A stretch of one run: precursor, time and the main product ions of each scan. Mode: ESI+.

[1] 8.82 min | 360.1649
MZ;int
163.0740;100
105.0321;27
164.0751;11
106.0349;5
235.0672;4
165.0796;3
321.1111;3
149.0239;3
229.9681;3
155.1829;3

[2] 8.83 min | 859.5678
MZ;int
441.2953;100
442.2989;36
443.3003;10
856.1532;7
365.1445;7
315.1520;6
857.5985;6
458.2977;5
309.2035;5
459.3103;5

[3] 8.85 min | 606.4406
MZ;int
598.4551;100
597.9551;89
365.1355;88
598.9526;52
261.1085;39
117.0918;32
173.1522;31
115.1091;29
366.1361;28
600.9377;24

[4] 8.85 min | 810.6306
MZ;int
145.1204;100
217.1781;45
289.2369;43
337.1051;34
794.6404;24
146.1275;23
218.1834;20
433.3526;20
793.6420;20
361.2928;18

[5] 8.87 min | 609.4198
MZ;int
606.9689;100
606.4668;63
607.4694;51
597.9539;29
423.3596;29
598.4550;23
600.4313;15
173.1509;15
117.0905;12
115.1095;11

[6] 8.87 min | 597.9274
MZ;int
173.1522;100
231.1925;64
291.2155;61
269.7200;56
327.7567;47
356.7771;37
298.7383;35
349.2664;34
142.1144;30
115.0741;30

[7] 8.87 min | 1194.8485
MZ;int
117.0919;100
365.1301;90
1190.8098;54
115.0699;48
340.9056;44
633.4615;44
931.1471;44
115.1132;42
173.1530;42
231.1998;42

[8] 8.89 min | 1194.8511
MZ;int
173.1508;100
365.1381;53
231.1937;51
115.1096;47
442.2411;38
174.1590;36
336.9459;36
219.2069;35
1179.8575;35
327.8185;33

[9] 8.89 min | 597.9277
MZ;int
173.1529;100
141.1109;38
269.7165;37
231.1937;27
298.7374;27
214.1544;27
299.2391;26
115.1094;26
117.0895;25
301.2144;24

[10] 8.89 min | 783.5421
MZ;int
365.1336;100
781.0928;46
780.5925;42
781.5942;25
366.1356;13
173.1530;11
231.1920;5
367.1389;4
117.0909;3
115.1115;3

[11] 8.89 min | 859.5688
MZ;int
441.2939;100
442.3003;39
611.9157;12
337.1028;12
443.2953;10
857.6886;10
225.1634;10
365.8410;9
497.4344;9
620.9539;9

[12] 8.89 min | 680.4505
MZ;int
365.1342;100
337.1015;56
261.1074;41
663.4517;39
366.1374;21
439.2012;18
383.1376;18
327.0751;15
664.4528;15
338.1033;12

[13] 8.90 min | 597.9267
MZ;int
173.1514;100
231.1923;73
115.1096;69
214.1533;53
301.2166;52
298.7390;51
233.1756;48
269.7183;47
327.7573;39
241.1983;34

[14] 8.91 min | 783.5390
MZ;int
365.1342;100
781.0943;41
780.5937;38
366.1378;25
781.5947;19
173.1529;9
231.1920;4
367.1380;4
115.1100;4
174.1530;2

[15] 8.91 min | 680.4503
MZ;int
365.1344;100
337.1014;54
261.1074;50
383.1389;43
663.4543;37
439.2031;25
664.4554;24
495.2639;17
366.1367;17
327.0742;15

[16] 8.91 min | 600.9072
MZ;int
597.9539;100
173.1517;95
598.4526;90
365.1342;84
598.9577;71
231.1924;59
269.7202;59
261.1072;56
233.1732;39
243.1709;37

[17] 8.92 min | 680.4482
MZ;int
365.1338;100
663.4512;83
439.2016;51
337.1031;49
664.4535;43
383.1396;36
327.0773;36
261.1079;33
366.1386;21
495.2638;20

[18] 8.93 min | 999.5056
MZ;int
337.1029;100
338.1052;25
685.4371;19
686.4445;10
687.4311;6
339.1076;6
665.4651;4
635.4555;3
107.9703;3
997.7158;3

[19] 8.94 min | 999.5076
MZ;int
337.1027;100
338.1068;27
685.4337;13
686.4346;7
339.1086;5
496.2596;3
664.4559;3
365.1352;3
495.2660;2

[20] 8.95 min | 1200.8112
MZ;int
1196.9025;100
1195.9080;61
1197.9043;55
1198.8928;28
1198.8374;26
215.1198;24
157.1156;23
538.4332;23
588.3127;19
685.4377;18

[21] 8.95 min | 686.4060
MZ;int
665.4431;100
267.1540;97
233.1718;92
279.1536;81
366.1376;81
264.1777;78
214.1498;75
109.1010;72
215.1431;72
608.9458;72

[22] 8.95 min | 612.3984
MZ;int
609.4458;100
608.9434;71
609.9473;42
610.4484;18
173.1509;9
600.9341;7
600.4307;7
115.1099;6
601.4324;5
214.1544;5

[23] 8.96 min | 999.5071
MZ;int
337.1019;100
338.1046;20
685.4301;18
686.4321;6
339.1079;4
495.2668;3
687.4329;3
551.3300;2
664.4479;2
337.1925;2

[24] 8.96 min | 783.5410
MZ;int
365.1330;100
781.0940;56
780.5903;50
781.5961;29
366.1359;19
115.1104;13
173.1511;11
231.1929;5
117.0907;4
367.1375;4

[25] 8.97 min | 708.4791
MZ;int
365.1332;100
366.1362;28
663.4527;20
439.2019;18
327.0752;17
383.1371;14
664.4543;9
495.2674;7
367.1394;7
440.1982;6

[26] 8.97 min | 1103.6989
MZ;int
685.4282;100
686.4333;50
495.2610;26
496.2622;22
687.4344;20
551.3216;17
441.2969;16
442.3000;13
440.1939;11
760.6047;11

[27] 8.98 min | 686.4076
MZ;int
157.1164;100
665.4601;74
395.3660;62
327.0701;57
328.0793;56
451.1237;56
666.4550;56
683.4971;54
205.0861;51
330.2310;49

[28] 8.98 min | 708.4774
MZ;int
365.1347;100
663.4464;19
366.1360;17
383.1393;16
439.2002;15
664.4548;12
327.0720;9
495.2643;9
384.1432;7
337.1002;6

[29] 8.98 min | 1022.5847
MZ;int
365.1347;100
495.2633;48
663.4507;44
664.4557;24
366.1370;23
439.2017;22
496.2666;17
685.4321;11
551.3275;10
343.1537;9

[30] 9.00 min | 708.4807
MZ;int
365.1341;100
366.1357;21
663.4512;13
439.2008;9
664.4513;7
367.1370;7
440.2071;6
383.1352;5
495.2652;4
607.3909;4

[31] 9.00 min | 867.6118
MZ;int
337.0974;100
173.1519;71
117.0877;62
290.2421;61
365.1358;61
115.1081;58
200.2409;47
311.9292;45
185.1367;42
786.0583;42

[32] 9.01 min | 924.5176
MZ;int
261.1089;100
685.4327;28
922.0135;18
686.4324;17
922.4232;14
337.1001;13
923.0037;13
921.4254;12
922.6698;11
789.9914;10

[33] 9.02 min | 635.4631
MZ;int
337.1050;100
283.2591;43
633.4543;36
626.9771;34
633.4972;34
633.5563;30
338.1124;28
385.3405;25
441.2987;25
632.5693;25

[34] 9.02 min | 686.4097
MZ;int
267.1549;100
684.5509;77
337.1019;73
665.4638;69
243.1589;60
243.1788;56
105.0322;54
666.4702;54
684.8073;54
160.1157;50

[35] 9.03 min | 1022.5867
MZ;int
365.1346;100
495.2642;40
663.4512;34
664.4573;19
366.1383;10
665.4545;9
439.2010;9
551.3181;8
496.2629;8
685.4338;8

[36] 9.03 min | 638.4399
MZ;int
635.9896;100
635.4887;69
636.4992;63
626.9725;40
337.1045;33
115.1100;21
173.1526;20
325.1934;20
635.5629;18
627.4781;16

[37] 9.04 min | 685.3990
MZ;int
665.4522;100
664.4669;92
309.2738;65
327.0802;62
681.5623;62
440.2058;57
267.1620;56
365.1325;56
366.1471;52
243.1715;44

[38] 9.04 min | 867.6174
MZ;int
173.1502;100
337.1032;48
117.0944;40
115.1102;36
365.1257;36
133.0805;35
783.6506;32
291.2165;31
521.3963;30
338.1113;27

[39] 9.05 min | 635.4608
MZ;int
626.9764;100
173.1517;66
337.1034;64
627.4749;64
627.9807;61
115.1103;40
338.1086;40
633.5454;33
629.4554;28
231.1936;27

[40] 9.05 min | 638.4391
MZ;int
635.4885;100
635.9910;78
636.4923;44
626.9767;29
173.1504;20
627.4785;15
337.1046;14
629.9600;14
629.4474;11
269.7178;11

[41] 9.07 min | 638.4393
MZ;int
635.4888;100
635.9901;96
636.4905;41
627.4771;20
626.9753;15
173.1528;15
627.9787;9
117.0897;7
115.1104;7
629.9572;7

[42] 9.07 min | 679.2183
MZ;int
365.1341;100
337.1028;56
366.1368;28
338.1081;23
663.4517;22
383.1381;14
261.1052;10
327.0731;9
439.2007;8
664.4572;8

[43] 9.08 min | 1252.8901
MZ;int
115.1121;100
117.0900;82
365.1302;80
116.1175;66
283.0510;61
121.1038;55
337.1016;55
383.0219;52
177.0997;50
1236.9290;50

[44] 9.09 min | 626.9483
MZ;int
173.1515;100
231.1942;97
115.1093;70
269.7151;45
298.7386;34
327.7602;33
330.7364;31
270.2221;29
175.1315;28
233.1718;28

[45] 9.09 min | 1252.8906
MZ;int
173.1517;100
231.1968;75
115.1097;51
117.0911;48
1235.9463;33
115.0763;32
230.9460;30
244.0895;30
321.2466;30
1122.1316;27

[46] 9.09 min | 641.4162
MZ;int
637.9655;100
638.4678;73
638.9693;44
639.4722;17
173.1500;7
629.4518;5
630.4602;5
115.1112;3
231.1927;3
272.1933;3

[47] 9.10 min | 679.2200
MZ;int
365.1329;100
337.1033;69
366.1362;38
338.1050;13
663.4508;13
439.1981;8
383.1394;6
367.1387;5
261.1018;5
664.4526;5

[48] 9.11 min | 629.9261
MZ;int
627.4766;100
626.9742;91
173.1521;84
233.1738;43
269.7166;41
231.1932;37
627.9803;33
115.1104;28
117.0885;28
272.1938;24

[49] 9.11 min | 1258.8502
MZ;int
1254.9421;100
1255.9546;97
1253.9651;82
1253.9395;71
1256.9524;38
274.1837;22
235.1283;21
267.1546;21
115.1114;21
384.9889;21

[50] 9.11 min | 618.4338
MZ;int
173.1516;100
231.1982;62
365.1343;56
616.4769;46
117.0874;45
321.1107;43
618.4388;36
232.1905;35
337.1017;35
495.2876;33

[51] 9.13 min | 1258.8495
MZ;int
1255.9570;100
1253.9459;98
1254.9607;76
1256.9631;34
365.1316;24
348.2913;22
231.1792;20
173.1481;17
1000.3057;17
1153.4448;17

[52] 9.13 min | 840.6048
MZ;int
227.1983;100
228.2012;12
267.1616;12
838.7026;10
322.8349;9
203.1693;8
312.2208;8
498.3052;8
233.1817;8
640.9408;8

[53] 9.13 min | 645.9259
MZ;int
337.1032;100
365.1355;84
309.2779;71
642.4559;69
255.2317;62
295.2625;47
637.4323;42
269.2512;40
297.2758;32
315.1227;32

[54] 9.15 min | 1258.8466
MZ;int
1254.9485;100
1253.9462;74
1255.9626;44
173.1573;14
1243.1812;14
1195.8806;13
850.5551;12
1256.9789;12
294.8928;12
297.2773;12

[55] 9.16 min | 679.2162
MZ;int
365.1338;100
337.1025;71
366.1366;27
338.1073;18
663.4510;8
261.1107;6
367.1377;5
676.6071;4
283.2580;4
377.2151;4

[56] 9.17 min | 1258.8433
MZ;int
1254.9508;100
1253.9404;55
1255.9561;46
1256.9360;37
1256.8800;36
640.9317;27
743.5203;24
427.0717;23
466.3859;23
315.9063;22

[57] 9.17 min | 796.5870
MZ;int
227.1998;100
228.2019;19
365.1331;14
199.1705;14
173.1532;14
338.1063;12
794.6337;8
794.7194;8
231.1910;7
329.1832;7

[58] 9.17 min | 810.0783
MZ;int
365.1325;100
337.1033;30
366.1357;25
115.1071;22
807.4422;21
173.1519;15
537.4859;12
802.1124;11
807.5200;11
143.0135;11

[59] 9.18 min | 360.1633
MZ;int
163.0738;100
105.0317;20
164.0755;15
107.9681;2
116.0530;2
325.2033;2
321.1289;2

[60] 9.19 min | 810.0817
MZ;int
365.1346;100
366.1372;22
337.1039;18
173.1488;13
267.1545;11
233.0787;9
338.1031;7
665.5733;7
291.2064;6
640.4493;6

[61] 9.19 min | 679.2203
MZ;int
365.1343;100
337.1023;66
366.1342;17
338.1046;13
367.1388;5
676.5978;5
439.1891;4
231.1908;3
663.4453;3
174.1617;3

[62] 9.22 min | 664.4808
MZ;int
365.1346;100
655.9859;32
269.2493;25
366.1362;25
656.4881;23
269.7160;21
662.4623;21
115.1101;19
661.8292;19
337.1013;15

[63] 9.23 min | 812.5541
MZ;int
365.1344;100
810.1151;67
809.6148;53
810.6170;32
366.1365;29
173.1520;14
367.1397;13
337.1024;12
231.1916;12
115.1104;11

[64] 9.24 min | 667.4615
MZ;int
664.5097;100
665.0063;80
665.5128;50
665.5616;30
173.1514;25
365.1331;23
657.0096;16
366.1392;14
101.0944;11
655.9973;10

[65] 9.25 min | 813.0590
MZ;int
365.1328;100
809.6099;52
810.1124;46
810.6124;39
366.1405;21
173.1521;19
367.1391;11
811.1218;11
115.1127;10
118.0923;8

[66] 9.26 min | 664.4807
MZ;int
365.1350;100
655.9946;91
656.4992;67
173.1514;52
337.1023;38
115.1110;33
405.3141;31
366.1362;29
298.7340;28
656.9984;27

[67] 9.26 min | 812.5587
MZ;int
365.1344;100
809.6158;88
810.1140;81
810.6149;52
173.1528;25
366.1390;21
115.1115;19
117.0893;16
233.1713;8
337.1011;7

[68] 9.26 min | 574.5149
MZ;int
283.2619;100
337.1010;88
365.1333;47
227.1984;39
255.2306;38
284.2618;27
557.5131;21
338.1049;20
261.1093;16
228.2051;14

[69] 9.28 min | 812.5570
MZ;int
810.1165;100
809.6156;93
365.1346;86
810.6188;57
366.1390;30
117.0897;27
115.1106;18
231.1936;15
173.1544;14
337.1015;13

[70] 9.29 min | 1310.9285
MZ;int
117.0909;100
267.1289;80
854.1244;74
365.1294;67
272.1335;64
428.1654;64
830.5535;64
399.8522;62
521.2064;62
734.2629;62

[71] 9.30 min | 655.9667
MZ;int
173.1516;100
231.1947;44
269.7162;39
115.1107;36
298.7362;34
327.7607;30
338.1027;27
233.1711;25
347.2722;24
267.1577;22

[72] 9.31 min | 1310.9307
MZ;int
117.0864;100
173.1544;98
115.1086;88
116.1137;67
469.3398;65
229.1127;56
832.5994;56
153.1292;53
231.1938;53
289.2386;53

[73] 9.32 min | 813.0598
MZ;int
810.1172;100
809.6127;71
810.6172;68
365.1341;51
811.1177;39
173.1517;26
115.1101;19
337.1001;15
117.0882;12
499.3383;11

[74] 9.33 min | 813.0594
MZ;int
810.1176;100
809.6144;84
810.6190;68
365.1357;45
811.1198;30
173.1529;21
366.1372;15
115.1121;13
175.1321;9
231.1953;9

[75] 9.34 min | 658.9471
MZ;int
173.1522;100
655.9979;80
656.4973;68
656.9969;51
115.1109;40
231.1944;37
298.7408;31
365.1327;26
299.2391;23
269.7177;20

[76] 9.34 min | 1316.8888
MZ;int
1311.9783;100
1312.9991;81
1313.9944;48
1315.0234;39
117.0858;39
115.1140;27
337.0975;22
171.1032;20
427.7833;20
700.0210;20

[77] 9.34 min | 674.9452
MZ;int
365.1349;100
337.1039;40
671.4751;12
670.9741;11
366.1371;10
672.4858;8
283.2628;7
360.1779;6
115.0744;6
163.0740;6

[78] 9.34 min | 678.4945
MZ;int
365.1351;100
337.1035;46
366.1383;28
338.1071;12
675.4749;8
255.2308;7
675.9771;7
676.6139;7
674.9715;5
367.1387;4

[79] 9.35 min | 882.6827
MZ;int
145.1215;100
289.2363;53
433.3475;24
365.1306;23
217.1795;21
505.4092;19
865.6957;14
146.1230;13
269.2486;13
434.3561;12

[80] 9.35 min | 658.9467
MZ;int
655.9948;100
656.4976;78
173.1516;77
115.1116;57
656.9982;53
233.1740;45
365.1357;30
231.1929;30
327.7595;26
269.7194;24

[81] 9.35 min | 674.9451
MZ;int
365.1340;100
337.1022;64
670.9733;19
671.4749;14
343.1568;11
332.1521;11
163.0707;10
283.2628;9
360.1816;9
366.1352;8

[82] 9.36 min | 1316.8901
MZ;int
1313.0068;100
1314.0117;66
1311.9993;59
861.5024;18
531.4037;17
250.2065;17
429.9364;17
544.7501;17
1062.8254;16
384.2057;15

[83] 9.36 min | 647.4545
MZ;int
337.1033;100
644.5798;20
281.2473;19
644.5164;12
365.1331;11
645.5821;10
231.1945;8
115.1085;7
173.1513;6
233.1755;6

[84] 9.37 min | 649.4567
MZ;int
337.1016;100
338.1066;17
173.1513;6
365.1340;5
233.1724;5
117.0903;5
261.1070;5
647.8173;4
115.1124;4
647.5609;4

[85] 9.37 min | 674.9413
MZ;int
365.1336;100
337.1016;54
671.4687;11
670.9724;8
283.2600;6
343.1518;6
360.1766;6
297.2709;6
671.9717;5
255.2303;5

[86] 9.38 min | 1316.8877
MZ;int
1313.9679;100
1314.0123;62
1312.9901;60
1311.9860;49
173.1570;47
1314.9790;47
337.1006;35
365.1337;33
123.9378;31
498.9160;29

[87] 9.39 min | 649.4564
MZ;int
337.1012;100
338.1070;21
173.1515;9
365.1321;5
261.1063;4
647.5349;4
115.1082;4
174.1563;4
233.0800;4
647.4418;3

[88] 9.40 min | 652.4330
MZ;int
337.1021;100
338.1060;31
649.4855;12
650.4905;10
649.9869;9
261.1075;8
173.1520;6
650.5366;5
309.2658;4
175.1283;3

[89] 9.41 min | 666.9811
MZ;int
664.5106;100
666.9877;94
665.0123;84
173.1517;13
117.0887;10
115.1103;9
655.9933;8
656.4971;8
658.4758;6
231.1947;4

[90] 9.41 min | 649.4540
MZ;int
337.1028;100
338.1044;20
365.1317;10
115.1084;7
255.2306;6
646.5933;5
233.1693;4
647.6177;4
366.1362;4
561.4579;4

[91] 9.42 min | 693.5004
MZ;int
365.1333;100
691.5763;81
115.1082;64
233.1749;64
353.0775;58
686.0264;53
691.5034;51
261.1085;48
690.5944;45
213.1850;44

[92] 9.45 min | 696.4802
MZ;int
693.5292;100
694.0308;64
694.5349;34
115.1113;19
337.1046;19
117.0895;13
693.4382;12
173.1521;12
365.1304;10
231.1938;8

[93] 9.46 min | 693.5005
MZ;int
173.1522;100
685.0138;92
261.1077;72
365.1335;52
115.1110;51
685.5192;43
690.5817;39
269.7164;37
687.5005;34
686.0200;30

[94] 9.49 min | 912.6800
MZ;int
173.1541;100
337.1067;86
365.1380;70
324.2893;58
255.2333;57
351.1017;48
233.1673;47
904.2010;45
175.1316;43
597.5026;41

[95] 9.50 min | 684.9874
MZ;int
173.1514;100
366.2897;50
682.8373;49
366.1363;48
231.1944;44
367.1382;43
330.2356;41
682.5122;39
337.0983;36
269.7206;33

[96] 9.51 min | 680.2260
MZ;int
365.1353;100
337.1033;51
366.1379;24
338.1062;10
367.1428;5
231.1950;4
115.1097;3
339.1110;3
383.1376;3
173.1518;3

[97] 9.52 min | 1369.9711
MZ;int
173.1517;100
521.2176;94
1060.1604;79
281.0435;73
269.0946;68
281.2436;68
115.1146;65
657.5137;62
1027.3646;62
1366.4849;62

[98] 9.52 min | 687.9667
MZ;int
685.0165;100
173.1515;41
685.5161;36
231.1939;26
115.1099;17
686.0208;17
117.0885;16
269.7166;16
270.2190;16
291.2172;14

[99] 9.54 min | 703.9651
MZ;int
365.1348;100
366.1386;15
700.4977;7
163.0755;6
699.9882;4
309.2785;4
360.1841;4
343.1503;3
701.5126;2
701.6567;2

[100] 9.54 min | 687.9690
MZ;int
685.0136;100
173.1525;90
685.5167;81
686.0246;46
231.1936;42
115.1098;35
117.0879;32
289.2317;25
298.7393;23
233.1722;21

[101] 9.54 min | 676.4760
MZ;int
365.1349;100
337.1025;57
366.1366;21
338.1076;5
261.1054;5
173.1501;5
163.0746;4
283.2620;4
309.2677;3
343.1583;3

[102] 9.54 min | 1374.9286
MZ;int
1371.0341;100
1370.0385;81
1372.0302;71
1360.3092;43
135.1131;37
267.0765;32
521.4449;32
553.7839;32
709.4721;32
1373.0332;32

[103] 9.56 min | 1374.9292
MZ;int
1371.0314;100
1372.0471;96
1370.0323;60
337.1063;47
598.4472;30
1373.3577;27
309.2804;26
1373.0662;26
358.0762;24
285.1587;23

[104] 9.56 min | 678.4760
MZ;int
365.1346;100
337.1031;56
366.1376;21
338.1068;11
283.2621;3
367.1398;3
173.1532;3
241.2137;3
339.1123;2
676.5986;2

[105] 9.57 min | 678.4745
MZ;int
365.1351;100
337.1031;48
366.1381;17
338.1078;10
367.1384;2
261.1095;2
231.1950;2
465.3445;2
676.6087;2

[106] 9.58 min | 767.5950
MZ;int
337.0998;100
365.1329;99
698.9918;79
283.2582;69
764.6196;64
324.2973;56
764.6674;54
117.0889;51
261.1091;49
284.2673;46

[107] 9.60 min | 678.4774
MZ;int
365.1341;100
337.1014;67
366.1356;28
338.1057;7
676.6006;7
367.1395;5
283.2605;4
241.2118;4
269.2424;3
664.4468;2

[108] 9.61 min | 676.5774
MZ;int
365.1333;100
337.1024;64
366.1356;25
297.2793;10
338.1048;10
255.2297;9
241.2132;8
173.1533;7
269.2443;7
283.2587;6

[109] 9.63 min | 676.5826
MZ;int
365.1339;100
337.1019;61
366.1365;18
283.2608;10
255.2285;8
338.1052;7
163.0759;6
269.2445;6
149.0602;4
327.7454;4

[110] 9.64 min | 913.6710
MZ;int
365.1341;100
337.1026;59
173.1499;53
911.7249;53
323.2904;48
115.1092;47
269.2414;36
231.1951;34
911.1457;34
377.1923;32

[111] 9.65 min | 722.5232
MZ;int
283.2622;100
365.1378;99
337.0968;76
714.5421;44
173.1520;43
281.2481;40
719.8306;40
261.1079;36
719.6266;36
720.6334;33

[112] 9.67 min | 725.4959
MZ;int
723.0519;100
722.5490;90
723.5543;54
337.1019;48
365.1344;22
381.1063;18
722.3237;17
115.1103;16
175.1304;15
338.1052;12

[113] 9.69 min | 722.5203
MZ;int
173.1521;100
714.0425;70
714.5408;50
720.2166;50
715.0449;48
117.0894;46
283.2642;46
175.1344;36
115.0732;34
231.1929;33

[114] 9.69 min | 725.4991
MZ;int
723.0538;100
722.5523;96
723.5565;72
337.1031;23
722.3265;13
173.1542;12
365.1320;10
714.5315;10
115.1108;10
714.0434;9

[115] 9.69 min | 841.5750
MZ;int
838.6327;100
839.1340;74
839.6420;50
233.1732;20
115.1105;14
227.1965;11
311.2177;10
228.1987;10
231.1890;10
838.1329;10

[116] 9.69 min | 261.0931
MZ;int
259.0896;100
113.0633;46
207.1370;42
137.0938;41
211.0049;41
227.1577;34
225.1400;31

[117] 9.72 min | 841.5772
MZ;int
839.1356;100
838.6313;81
839.6359;65
173.1510;13
337.1023;11
115.1082;7
233.1744;6
365.1377;6
117.0898;5
289.2352;4

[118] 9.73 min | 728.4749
MZ;int
725.5295;100
725.0267;81
726.0311;50
726.5314;29
337.1021;12
173.1502;7
365.1329;5
724.5490;5
338.1027;4
243.1717;4

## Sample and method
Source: Homo sapiens
Instrument: maXis
Material: skin swab
Data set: Topobiographical molecular analysis of human skin
Accession: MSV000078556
